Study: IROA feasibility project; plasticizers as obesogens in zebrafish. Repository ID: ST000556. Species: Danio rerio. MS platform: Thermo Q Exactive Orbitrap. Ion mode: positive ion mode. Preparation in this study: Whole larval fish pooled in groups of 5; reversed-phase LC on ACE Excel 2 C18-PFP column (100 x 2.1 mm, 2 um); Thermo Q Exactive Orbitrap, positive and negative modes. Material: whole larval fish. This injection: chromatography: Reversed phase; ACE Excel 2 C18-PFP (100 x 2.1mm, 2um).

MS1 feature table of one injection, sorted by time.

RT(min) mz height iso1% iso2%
11.46 246.065 1.8e5 24 -
11.46 203.081 9.5e4 - -
11.46 171.038 7.3e4 - -
11.46 170.060 7.2e4 - -
11.46 143.072 5.9e4 - -
11.46 647.241 5.6e4 21 -
11.46 90.507 5.4e4 - -
11.46 100.529 4.2e4 - -
11.46 144.020 4.2e4 - -
11.47 336.192 2.3e5 - -
11.47 147.068 1.4e5 - -
11.47 163.544 4.6e4 - -
11.47 88.023 2.4e5 - -
11.47 384.122 9.0e4 25 -
11.47 108.536 7.8e4 - -
11.47 150.525 6.6e4 - -
11.47 674.507 4.4e4 31 -
11.47 154.539 5.8e4 - -
11.48 89.507 1.1e5 - -
11.48 429.282 5.6e4 27 -
11.48 369.188 4.4e4 - -
11.49 407.298 4.9e4 27 -
11.49 99.014 4.2e4 - -
11.50 424.327 1.5e5 24 -
11.50 83.517 4.5e4 - -
11.51 89.507 1.1e5 - -
11.51 103.037 4.4e4 - -
11.51 97.515 4.4e4 - -
11.52 143.996 2.4e5 - -
11.52 227.164 6.0e4 17 -
11.52 168.016 5.7e4 - -
11.52 245.174 1.4e5 10 -
11.53 251.127 5.7e4 - -
11.53 94.065 4.4e4 - -
11.53 255.156 4.2e4 - -
11.53 186.019 4.9e4 - -
11.53 175.112 3.9e4 - -
11.54 195.138 7.0e4 - -
11.54 151.075 1.8e5 11 -
11.54 89.507 1.0e5 - -
11.54 213.148 4.3e4 - -
11.54 193.973 4.3e4 - -
11.55 230.247 4.5e4 - -
11.55 172.169 6.4e4 - -
11.56 111.522 5.8e4 - -
11.56 148.977 4.5e4 - -
11.56 90.502 4.1e4 - -
11.57 343.295 8.8e4 20 -
11.57 169.159 8.4e4 13 -
11.58 176.972 3.9e4 - -
11.58 102.060 6.8e4 - -
11.59 376.201 2.8e5 23 3
11.59 89.507 1.1e5 - -
11.59 229.143 1.1e5 - -
11.59 392.226 4.5e4 32 -
11.59 289.175 4.2e4 - -
11.59 293.109 4.7e4 - -
11.59 83.517 4.0e4 - -
11.59 127.111 4.0e4 - -
11.60 272.221 4.3e4 - -
11.62 194.118 5.7e4 - -
11.62 90.550 4.3e4 - -
11.62 82.022 1.4e5 - -
11.62 89.507 9.6e4 - -
11.62 103.050 3.8e4 - -
11.63 137.132 1.5e5 12 -
11.64 152.947 4.1e4 - -
11.65 289.236 8.9e4 14 -
11.65 145.122 8.6e4 - -
11.65 73.065 6.2e4 - -
11.65 169.122 6.0e4 - -
11.66 123.049 8.7e4 - -
11.66 255.158 1.3e5 17 -
11.66 272.185 5.4e4 19 -
11.67 353.228 3.1e5 21 3
11.67 205.615 2.1e5 24 -
11.67 313.236 2.8e5 19 -
11.67 89.507 9.6e4 - -
11.68 348.201 1.9e5 22 -
11.68 185.115 6.7e4 - -
11.69 353.156 1.2e5 18 -
11.69 113.059 9.1e4 - -
11.69 102.007 6.6e4 - -
11.69 83.517 4.7e4 - -
11.69 109.042 3.8e4 - -
11.69 225.148 1.6e5 13 -
11.71 244.226 3.9e4 - -
11.74 155.106 1.4e5 9 -
11.74 89.507 9.6e4 - -
11.74 109.101 5.6e4 - -
11.74 102.062 6.3e4 - -
11.74 247.130 6.2e4 16 -
11.75 279.158 4.0e4 - -
11.77 88.023 1.2e5 - -
11.78 295.189 7.4e4 19 -
11.79 213.148 1.1e5 16 -
11.79 89.507 1.1e5 - -
11.79 113.017 4.5e4 - -
11.80 305.172 4.1e4 - -
11.80 265.178 4.0e4 - -
